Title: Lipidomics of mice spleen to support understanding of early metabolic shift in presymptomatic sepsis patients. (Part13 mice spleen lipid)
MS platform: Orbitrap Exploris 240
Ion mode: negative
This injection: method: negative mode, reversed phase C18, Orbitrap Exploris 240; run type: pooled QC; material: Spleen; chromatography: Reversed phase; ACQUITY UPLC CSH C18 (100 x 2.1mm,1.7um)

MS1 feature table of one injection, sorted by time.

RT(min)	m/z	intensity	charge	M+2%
5.79	979.130	7.3e5	1	77
5.79	942.022	5.3e5	1	-
5.82	964.077	3.6e5	1	63
5.83	983.051	6.4e5	1	-
5.83	1080.033	2.9e5	1	41
5.84	1055.130	4.1e5	1	-
5.86	956.152	3.0e6	1	76
5.86	1038.078	2.5e6	1	82
5.86	849.111	1.9e6	-	-
5.86	850.112	1.6e6	1	45
5.86	821.114	6.4e5	1	59
5.86	952.140	5.9e5	-	-
5.86	965.157	4.8e5	1	84
5.86	1043.018	4.1e5	1	50
5.86	1027.060	3.3e5	-	-
5.86	1055.994	3.3e5	1	64
5.86	731.065	2.9e5	-	-
5.86	1064.028	2.8e5	1	-
5.86	1044.097	2.8e5	1	52
5.87	877.146	8.5e5	1	35
5.87	985.049	6.4e5	1	42
5.87	733.549	4.5e5	1	-
5.87	1066.026	3.3e5	1	-
5.87	1026.061	3.0e5	-	-
5.87	809.098	2.9e5	1	-
5.90	741.155	3.6e5	1	-
5.91	780.042	3.0e6	1	37
5.91	778.044	2.6e6	1	-
5.91	788.073	2.4e6	1	70
5.91	770.013	9.2e5	1	56
5.91	768.016	7.1e5	1	-
5.92	894.086	1.2e6	1	38
5.92	798.102	9.0e5	1	38
5.92	893.089	8.8e5	-	-
5.92	902.112	6.6e5	1	79
5.93	859.534	6.7e5	1	18
5.93	808.512	6.4e5	1	-
5.96	758.498	7.0e5	1	-
5.96	909.549	3.1e5	1	-
5.97	893.009	5.9e5	1	44
